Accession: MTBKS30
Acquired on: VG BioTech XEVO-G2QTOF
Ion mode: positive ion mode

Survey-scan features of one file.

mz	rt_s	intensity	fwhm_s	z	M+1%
809.512	701	1.4e2	2	-	-
441.263	701	1.2e2	7	-	-
429.239	701	2.7e2	6	-	-
425.155	701	2.3e2	5	-	-
200.123	701	2.2e2	8	-	-
399.199	701	1.7e2	5	-	-
225.160	701	1.2e2	6	-	-
351.190	702	3.7e2	6	-	-
233.077	702	2.6e2	6	-	-
381.163	702	2.3e2	16	-	-
70.066	702	1.8e2	6	-	-
527.226	702	1.6e2	6	-	-
525.244	702	1.3e2	5	-	-
337.206	702	1.3e2	5	-	-
139.914	702	1.2e2	11	-	-
810.548	702	1.2e2	7	-	-
349.177	703	4.0e2	7	-	-
525.223	703	3.8e2	8	-	-
365.172	703	3.7e2	5	-	-
254.155	703	3.4e2	15	-	-
202.177	703	3.2e2	4	-	-
236.145	703	2.0e2	7	-	-
142.098	703	1.4e2	4	-	-
457.262	704	3.5e2	7	-	-
170.094	704	2.2e2	7	-	-
187.124	704	2.0e2	5	-	-
279.098	704	1.6e2	5	-	-
207.160	704	1.4e2	10	-	-
254.145	704	1.3e2	6	-	-
158.117	705	1.4e2	5	-	-
458.270	705	2.8e2	6	-	-
338.337	705	1.9e2	6	-	-
379.152	705	1.9e2	5	-	-
182.190	705	1.7e2	8	-	-
206.886	706	1.2e2	5	-	-
143.123	706	4.0e2	4	-	-
525.230	706	3.0e2	5	1	55
225.168	706	1.9e2	8	-	-
158.122	706	1.6e2	3	-	-
638.420	706	1.4e2	3	-	-
545.375	706	1.2e2	5	-	-
333.172	706	1.1e2	9	-	-
200.126	707	2.8e2	5	-	-
365.181	707	1.9e2	6	-	-
130.122	707	1.4e2	2	-	-
235.180	707	2.0e2	11	-	-
235.137	707	1.3e2	8	-	-
353.213	708	2.8e2	4	-	-
638.399	708	1.5e2	3	-	-
637.404	708	2.7e2	8	-	-
236.141	708	2.4e2	16	-	-
234.962	708	2.3e2	5	-	-
170.098	708	1.8e2	2	-	-
158.117	709	1.8e2	6	-	-
336.205	709	1.6e2	7	-	-
441.256	709	1.6e2	3	-	-
247.115	709	1.4e2	5	-	-
136.018	709	1.3e2	6	-	-
129.067	709	1.2e2	4	-	-
235.176	709	2.4e2	4	-	-
142.098	709	1.6e2	3	-	-
433.329	709	1.4e2	9	-	-
182.187	709	1.3e2	4	-	-
143.127	710	3.0e2	9	-	-
837.513	710	1.6e2	3	-	-
383.178	710	1.5e2	5	-	-
236.962	710	2.8e2	7	-	-
337.217	710	1.8e2	7	-	-
233.078	712	2.6e2	12	-	-
170.094	712	1.5e2	5	-	-
207.151	712	1.4e2	7	-	-
206.885	712	1.2e2	5	-	-
102.075	713	1.8e2	5	-	-
351.194	713	3.7e2	16	-	-
548.336	713	2.6e2	2	-	-
100.076	713	2.0e2	16	-	-
565.144	713	2.0e2	5	-	-
240.156	713	1.3e2	4	-	-
236.147	714	2.9e2	6	-	-
365.175	714	2.0e2	6	-	-
129.109	714	1.7e2	3	-	-
136.023	714	1.5e2	11	-	-
838.536	714	1.1e2	7	-	-
504.303	715	3.8e2	3	-	-
349.173	715	3.4e2	7	-	-
200.134	715	1.9e2	3	-	-
882.596	715	1.7e2	2	-	-
526.318	716	3.5e2	6	2	71
202.179	716	3.3e2	9	-	-
565.155	716	1.6e2	5	-	-
494.347	716	1.4e2	5	-	-
970.668	716	1.3e2	5	-	-
337.206	716	1.5e2	4	-	-
200.168	716	1.5e2	8	-	-
493.844	716	1.3e2	11	-	-
139.913	716	1.3e2	9	-	-
504.315	717	2.5e2	8	-	-
927.643	717	1.5e2	4	-	-
969.661	717	1.2e2	11	-	-
184.985	717	1.2e2	6	-	-
